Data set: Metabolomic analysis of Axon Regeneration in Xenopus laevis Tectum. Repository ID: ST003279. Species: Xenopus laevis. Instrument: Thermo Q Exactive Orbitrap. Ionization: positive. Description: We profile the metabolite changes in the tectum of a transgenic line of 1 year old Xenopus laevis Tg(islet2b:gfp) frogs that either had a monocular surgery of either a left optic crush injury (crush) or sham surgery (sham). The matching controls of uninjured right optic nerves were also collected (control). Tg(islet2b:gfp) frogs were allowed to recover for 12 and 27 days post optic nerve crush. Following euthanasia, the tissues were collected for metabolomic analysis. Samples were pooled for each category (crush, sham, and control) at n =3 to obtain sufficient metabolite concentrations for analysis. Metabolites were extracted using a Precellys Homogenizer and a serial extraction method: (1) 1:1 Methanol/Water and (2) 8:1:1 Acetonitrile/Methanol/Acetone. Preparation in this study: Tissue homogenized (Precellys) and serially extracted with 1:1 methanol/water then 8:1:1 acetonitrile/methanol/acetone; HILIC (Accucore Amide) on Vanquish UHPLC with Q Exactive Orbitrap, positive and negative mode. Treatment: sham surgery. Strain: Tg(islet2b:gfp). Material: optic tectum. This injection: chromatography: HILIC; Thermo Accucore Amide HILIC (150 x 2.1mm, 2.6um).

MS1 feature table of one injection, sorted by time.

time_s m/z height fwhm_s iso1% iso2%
79 526.3569 3.2e5 5 28 -
79 708.5091 3.1e5 5 43 -
79 314.3042 2.9e5 5 19 -
79 540.3725 2.8e5 5 31 -
79 97.0399 2.7e5 5 - -
79 610.3698 2.5e5 5 27 31
79 522.3175 2.5e5 5 30 35
79 698.5332 2.4e5 5 53 -
79 376.2578 2.4e5 5 27 -
79 444.3303 2.3e5 5 32 -
79 295.1002 2.3e5 5 - -
79 566.5490 2.2e5 5 36 -
79 398.2402 2.1e5 5 - -
79 452.3204 2.1e5 5 - -
79 772.5913 2.1e5 5 44 -
79 659.5812 2.1e5 5 45 -
79 654.3957 1.9e5 5 33 24
79 572.4351 1.9e5 5 34 -
79 664.4611 1.9e5 5 37 -
79 324.1501 1.9e5 5 - -
79 478.2914 1.8e5 5 33 31
79 348.3249 1.8e5 5 19 -
79 548.2987 1.8e5 5 - -
79 270.2783 1.7e5 5 - -
79 658.5078 1.7e5 5 33 -
79 138.0659 1.7e5 5 - -
79 479.3575 1.7e5 4 - -
79 206.0760 1.6e5 5 - -
79 487.3588 1.6e5 4 - -
79 312.2886 1.6e5 5 - -
79 443.3329 1.6e5 5 - -
79 644.4922 1.5e5 5 31 -
79 516.2938 1.5e5 4 33 -
79 444.3070 1.5e5 5 - -
79 409.1820 1.4e5 5 - -
79 368.3510 1.4e5 5 - -
79 365.1560 1.3e5 5 - -
79 452.3931 1.3e5 5 - -
79 408.3669 1.3e5 5 - -
79 546.3981 1.3e5 5 - -
79 415.3016 1.3e5 5 - -
79 400.3045 1.3e5 5 - -
79 496.4190 1.3e5 4 - -
79 297.1047 1.3e5 5 - -
79 461.3470 1.3e5 4 - -
79 590.4241 1.2e5 5 - -
79 502.3718 1.2e5 5 - -
79 429.3172 1.2e5 5 - -
79 603.3209 1.2e5 4 - -
79 473.3432 1.2e5 5 - -
79 547.3588 1.2e5 4 - -
79 553.3118 1.2e5 4 - -
79 367.1034 1.2e5 5 - -
79 477.3419 1.2e5 5 - -
79 338.2597 1.1e5 6 - -
79 90.0917 1.1e5 5 - -
79 269.1099 1.1e5 7 - -
79 283.1254 1.1e5 5 - -
79 339.1513 1.1e5 5 - -
79 99.0555 1.1e5 6 - -
79 321.1298 1.1e5 5 - -
79 434.2654 1.1e5 5 - -
79 587.2726 1.1e5 5 - -
79 597.3378 1.1e5 4 - -
79 518.3091 1.1e5 4 - -
79 519.3275 1.1e5 5 - -
79 356.3146 1.0e5 5 - -
79 447.3567 1.0e5 5 - -
79 414.2139 1.0e5 5 - -
79 641.3639 1.0e5 5 - -
79 335.1312 9.4e4 6 - -
79 313.0817 9.3e4 5 - -
79 563.3536 9.2e4 5 - -
79 540.4453 9.0e4 5 - -
79 91.0544 9.0e4 4 - -
79 453.2081 9.0e4 5 - -
79 401.2861 9.0e4 6 - -
79 702.5342 8.9e4 5 - -
79 517.3694 8.9e4 5 - -
79 619.2816 8.7e4 5 - -
79 422.3825 8.7e4 5 - -
79 469.3409 8.6e4 5 - -
79 503.3326 8.6e4 5 - -
79 846.4394 8.5e4 6 - -
79 429.3714 8.5e4 5 - -
79 752.5134 8.5e4 5 - -
79 341.0878 8.3e4 4 - -
79 475.3015 8.3e4 9 - -
79 230.2472 8.2e4 5 - -
79 466.4086 8.2e4 6 - -
79 374.3404 8.1e4 5 - -
79 580.3300 8.0e4 6 - -
79 160.1327 8.0e4 7 - -
79 631.2988 7.9e4 5 - -
79 461.2850 7.7e4 7 - -
79 449.2858 7.6e4 5 - -
79 591.3848 7.5e4 5 - -
79 277.0769 7.5e4 5 - -
79 370.3664 7.4e4 8 - -
79 533.3431 7.4e4 6 - -
79 527.2729 7.2e4 5 - -
79 295.0873 7.1e4 9 - -
79 786.4739 7.1e4 5 - -
79 497.2341 7.0e4 6 - -
79 594.3981 7.0e4 6 - -
79 334.2860 6.9e4 5 - -
79 111.0917 6.9e4 5 - -
79 527.3098 6.8e4 5 - -
79 685.3900 6.8e4 5 - -
79 575.4109 6.8e4 6 - -
80 134.0791 8.3e5 5 7 -
80 360.3612 6.9e5 5 29 -
80 219.0944 6.1e5 6 12 -
80 473.2632 6.0e5 4 24 -
80 208.1174 5.9e5 5 - -
80 268.2110 5.8e5 4 13 -
80 415.2101 5.6e5 5 26 -
80 231.1267 4.9e5 5 - -
80 173.1069 4.7e5 6 12 -
80 547.2784 4.6e5 6 35 -
80 774.6069 4.5e5 5 45 12
80 233.2005 4.1e5 5 20 -
80 437.1921 4.0e5 4 20 -
80 118.1226 3.9e5 5 - -
80 221.0737 3.7e5 5 - -
80 224.1850 3.5e5 5 - -
80 614.4818 3.3e5 5 35 -
80 528.4089 3.2e5 5 29 -
80 228.2679 3.2e5 5 15 -
80 263.0880 3.1e5 5 15 -
80 164.0397 3.1e5 5 - -
80 353.1441 2.9e5 5 25 -
80 313.3202 2.8e5 5 24 -
80 346.3093 2.8e5 4 34 -
80 118.0862 2.6e5 4 - -
80 476.3051 2.6e5 5 20 -
80 125.1072 2.6e5 4 - -
80 566.3436 2.5e5 5 33 -
80 586.4506 2.5e5 5 34 -
80 620.4348 2.5e5 5 36 -
80 144.9818 2.4e5 4 - -
80 600.4661 2.4e5 5 34 -
80 434.3111 2.3e5 4 23 -
80 299.3048 2.2e5 6 - -
80 350.3254 2.2e5 5 21 34
80 251.1846 2.1e5 4 - -
80 153.1382 2.0e5 5 - -
80 326.3770 1.9e5 5 24 -
80 305.1560 1.9e5 4 - -
80 258.2783 1.9e5 5 - -
80 271.2735 1.9e5 5 - -
80 132.0030 1.9e5 4 - -
80 245.1100 1.9e5 5 - -
80 318.2781 1.8e5 5 20 -
80 209.0737 1.8e5 5 - -
80 252.1434 1.8e5 5 - -
80 106.0864 1.8e5 4 - -
80 630.4767 1.7e5 5 33 -
80 206.0783 1.7e5 5 - -
80 277.0820 1.7e5 5 - -
80 155.1440 1.7e5 4 - -
80 520.3312 1.7e5 4 - -
80 182.1899 1.7e5 4 - -
80 148.0965 1.7e5 4 - -
80 165.0476 1.7e5 4 - -
80 746.5752 1.7e5 5 - -
80 263.1204 1.6e5 6 - -
80 285.2892 1.6e5 5 - -
80 261.1300 1.6e5 4 - -
80 698.4219 1.6e5 5 39 -
80 138.1217 1.5e5 4 - -
80 538.5178 1.5e5 5 43 -
80 206.1018 1.4e5 6 - -
80 708.4869 1.4e5 5 40 -
80 132.1017 1.4e5 4 - -
80 202.1796 1.4e5 4 - -
80 349.1821 1.4e5 4 - -
80 116.1070 1.4e5 5 - -
80 141.1382 1.3e5 5 - -
80 340.3199 1.3e5 4 - -
80 273.1663 1.3e5 5 - -
80 136.0615 1.3e5 5 - -
80 139.1227 1.3e5 4 - -
80 616.4613 1.2e5 4 39 -
80 459.3276 1.2e5 5 - -
80 158.1535 1.2e5 4 - -
80 296.2937 1.2e5 5 - -
80 196.2055 1.2e5 4 - -
80 336.3097 1.2e5 5 - -
80 795.5200 1.2e5 4 54 -
80 222.1694 1.2e5 4 - -
80 197.0939 1.2e5 5 - -
80 285.3271 1.1e5 5 - -
80 337.1452 1.1e5 4 - -
80 366.2910 1.1e5 5 - -
80 322.2942 1.1e5 5 - -
80 809.4814 1.1e5 5 75 -
80 146.9800 1.1e5 4 - -
80 721.5042 1.1e5 5 63 -
80 277.1131 1.1e5 5 - -
